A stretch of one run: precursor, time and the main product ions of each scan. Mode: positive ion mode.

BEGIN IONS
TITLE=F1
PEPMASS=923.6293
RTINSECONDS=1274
639.355 1
749.575 2
921.612 3
923.628 100
END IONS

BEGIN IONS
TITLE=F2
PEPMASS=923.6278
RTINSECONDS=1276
639.356 2
749.580 2
921.614 3
923.628 100
END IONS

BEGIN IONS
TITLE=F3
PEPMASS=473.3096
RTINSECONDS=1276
472.302 2
472.802 2
473.309 100
473.345 6
END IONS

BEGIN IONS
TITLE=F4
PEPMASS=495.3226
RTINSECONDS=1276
226.951 4
495.323 100
END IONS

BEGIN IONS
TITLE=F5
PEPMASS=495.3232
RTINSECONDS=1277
226.952 3
495.323 100
END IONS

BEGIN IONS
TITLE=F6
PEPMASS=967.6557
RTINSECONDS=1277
965.644 5
967.656 100
END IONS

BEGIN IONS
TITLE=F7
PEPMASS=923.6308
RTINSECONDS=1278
749.583 2
921.613 8
923.630 100
END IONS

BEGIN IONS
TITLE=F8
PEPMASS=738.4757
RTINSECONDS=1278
120.967 4
164.009 11
695.464 4
738.476 100
END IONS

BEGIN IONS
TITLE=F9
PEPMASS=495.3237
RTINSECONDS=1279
90.977 1
495.323 100
END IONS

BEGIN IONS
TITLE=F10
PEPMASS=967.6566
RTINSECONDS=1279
965.635 6
967.654 100
END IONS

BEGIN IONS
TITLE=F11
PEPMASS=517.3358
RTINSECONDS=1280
311.296 1
514.659 1
514.989 7
515.325 5
515.656 3
517.336 100
END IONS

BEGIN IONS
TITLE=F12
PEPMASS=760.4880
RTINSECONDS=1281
760.489 100
END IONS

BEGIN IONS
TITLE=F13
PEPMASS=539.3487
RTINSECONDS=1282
265.963 2
514.654 2
514.989 3
515.323 2
539.348 100
END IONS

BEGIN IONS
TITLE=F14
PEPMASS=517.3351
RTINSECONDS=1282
514.990 15
515.325 9
515.654 3
517.335 100
END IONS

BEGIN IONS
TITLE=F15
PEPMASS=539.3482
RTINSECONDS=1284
265.964 1
311.295 2
514.656 2
514.989 4
539.348 100
END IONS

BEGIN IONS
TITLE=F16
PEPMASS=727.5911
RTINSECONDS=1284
137.069 26
138.070 2
613.518 9
614.521 4
727.595 100
END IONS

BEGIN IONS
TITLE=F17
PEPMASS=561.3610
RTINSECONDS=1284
311.296 2
561.362 100
END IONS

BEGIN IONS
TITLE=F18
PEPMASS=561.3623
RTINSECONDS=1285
561.362 100
561.400 5
END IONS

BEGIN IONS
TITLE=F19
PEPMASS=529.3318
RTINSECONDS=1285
529.331 100
529.665 91
END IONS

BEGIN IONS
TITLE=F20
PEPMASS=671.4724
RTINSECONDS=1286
226.952 4
671.471 100
END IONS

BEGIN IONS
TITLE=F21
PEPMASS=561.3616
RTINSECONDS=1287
559.017 2
561.362 100
END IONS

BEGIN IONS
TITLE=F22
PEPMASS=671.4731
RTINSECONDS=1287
226.952 2
671.471 100
END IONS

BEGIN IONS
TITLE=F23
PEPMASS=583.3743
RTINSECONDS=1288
552.357 3
559.014 3
583.374 100
END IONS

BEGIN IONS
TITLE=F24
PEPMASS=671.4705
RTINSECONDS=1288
671.470 100
END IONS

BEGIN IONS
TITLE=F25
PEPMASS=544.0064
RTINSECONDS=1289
544.005 100
544.340 90
END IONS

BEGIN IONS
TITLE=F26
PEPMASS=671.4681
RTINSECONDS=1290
226.951 2
265.963 2
671.471 100
END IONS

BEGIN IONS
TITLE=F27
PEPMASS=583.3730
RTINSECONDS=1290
558.680 5
559.017 12
583.375 100
END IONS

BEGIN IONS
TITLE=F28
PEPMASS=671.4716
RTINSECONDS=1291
265.963 3
311.294 2
671.471 100
END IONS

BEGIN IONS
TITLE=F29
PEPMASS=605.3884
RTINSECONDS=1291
226.951 4
265.963 9
559.017 4
605.388 100
END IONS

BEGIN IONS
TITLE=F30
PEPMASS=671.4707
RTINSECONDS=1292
226.952 2
265.963 2
309.280 2
311.296 2
671.471 100
END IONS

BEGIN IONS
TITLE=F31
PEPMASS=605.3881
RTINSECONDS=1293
226.952 4
265.963 10
605.388 100
END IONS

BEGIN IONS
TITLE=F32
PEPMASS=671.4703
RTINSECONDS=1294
226.954 2
265.963 2
671.470 100
END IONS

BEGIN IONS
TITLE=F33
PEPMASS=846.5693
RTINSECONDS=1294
844.546 6
846.568 100
END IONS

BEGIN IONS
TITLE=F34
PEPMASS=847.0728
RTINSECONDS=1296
309.279 3
844.544 3
847.070 100
END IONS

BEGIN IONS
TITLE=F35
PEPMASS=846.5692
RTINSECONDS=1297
309.281 4
846.569 100
END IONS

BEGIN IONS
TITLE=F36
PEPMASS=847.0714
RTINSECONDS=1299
309.280 2
789.613 3
847.071 100
END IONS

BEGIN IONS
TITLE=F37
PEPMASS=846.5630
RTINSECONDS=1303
309.278 4
844.584 3
846.569 100
END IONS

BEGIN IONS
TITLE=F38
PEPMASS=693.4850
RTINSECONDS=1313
166.975 4
691.440 12
693.485 100
END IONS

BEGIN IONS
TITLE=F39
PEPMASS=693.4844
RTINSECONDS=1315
166.975 4
691.438 12
693.484 100
END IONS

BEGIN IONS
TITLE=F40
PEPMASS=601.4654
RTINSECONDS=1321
601.393 17
601.465 100
601.895 13
END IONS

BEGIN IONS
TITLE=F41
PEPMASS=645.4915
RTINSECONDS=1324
645.418 12
645.491 100
645.920 8
END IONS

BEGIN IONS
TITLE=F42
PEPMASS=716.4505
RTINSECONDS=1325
166.976 16
434.196 10
716.451 100
END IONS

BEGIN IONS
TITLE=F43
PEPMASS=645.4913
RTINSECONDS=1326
645.418 14
645.491 100
645.920 14
END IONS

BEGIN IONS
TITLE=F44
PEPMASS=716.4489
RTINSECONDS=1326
166.976 16
434.196 9
575.502 3
714.523 4
716.452 100
END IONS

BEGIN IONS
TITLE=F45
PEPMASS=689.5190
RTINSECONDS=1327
166.975 11
181.986 3
408.179 9
689.519 100
END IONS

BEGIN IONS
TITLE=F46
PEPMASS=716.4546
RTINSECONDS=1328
166.976 14
434.194 10
435.197 3
575.504 4
714.522 3
716.451 100
END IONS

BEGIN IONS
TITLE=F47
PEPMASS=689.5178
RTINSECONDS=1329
166.975 12
408.181 6
689.517 100
END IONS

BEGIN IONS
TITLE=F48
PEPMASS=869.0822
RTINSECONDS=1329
868.580 94
869.083 100
END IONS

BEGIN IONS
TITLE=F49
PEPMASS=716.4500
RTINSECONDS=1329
166.975 15
181.985 3
434.195 10
575.504 3
716.450 100
END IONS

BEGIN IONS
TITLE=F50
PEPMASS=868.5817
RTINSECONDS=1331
309.280 4
868.582 100
END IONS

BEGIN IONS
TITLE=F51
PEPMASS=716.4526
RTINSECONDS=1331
166.975 19
434.194 10
575.504 3
716.451 100
END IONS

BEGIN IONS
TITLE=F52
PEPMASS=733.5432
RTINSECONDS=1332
733.544 100
END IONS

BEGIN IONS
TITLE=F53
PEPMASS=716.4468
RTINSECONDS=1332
166.975 16
181.985 3
434.194 9
575.501 3
716.451 100
END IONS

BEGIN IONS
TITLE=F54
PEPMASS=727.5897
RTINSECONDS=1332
137.069 24
613.516 8
614.519 4
709.587 2
727.596 100
END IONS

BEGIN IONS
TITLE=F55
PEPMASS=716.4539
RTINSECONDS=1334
166.976 20
181.987 3
434.195 10
435.198 3
716.451 100
END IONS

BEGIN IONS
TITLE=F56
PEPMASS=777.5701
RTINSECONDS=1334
70.065 3
719.633 6
775.654 4
777.569 100
END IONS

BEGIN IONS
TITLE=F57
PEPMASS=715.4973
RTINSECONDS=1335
166.975 85
181.987 7
434.196 10
575.505 7
713.517 6
715.497 100
END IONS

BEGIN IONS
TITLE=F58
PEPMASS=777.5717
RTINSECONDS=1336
719.629 4
775.655 1
777.571 100
END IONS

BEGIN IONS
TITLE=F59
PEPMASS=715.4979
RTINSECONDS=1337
166.975 63
181.986 8
434.195 9
713.518 12
715.498 100
END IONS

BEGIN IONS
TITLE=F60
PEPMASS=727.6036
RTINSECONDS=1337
137.069 29
138.072 3
445.339 2
613.518 8
614.520 3
709.589 2
710.576 2
727.596 100
END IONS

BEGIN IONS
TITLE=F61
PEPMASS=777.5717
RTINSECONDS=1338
719.630 3
777.570 100
END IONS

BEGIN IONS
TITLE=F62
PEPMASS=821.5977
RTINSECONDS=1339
716.452 7
717.455 5
767.632 8
821.598 100
END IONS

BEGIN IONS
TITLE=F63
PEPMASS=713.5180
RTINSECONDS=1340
166.976 100
309.281 19
311.295 20
434.196 38
713.519 62
END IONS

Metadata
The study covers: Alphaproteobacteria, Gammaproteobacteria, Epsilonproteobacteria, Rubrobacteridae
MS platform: maXis
Extract: acetone extract of biomass
Method: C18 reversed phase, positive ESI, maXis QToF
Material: bacterial cells
Study: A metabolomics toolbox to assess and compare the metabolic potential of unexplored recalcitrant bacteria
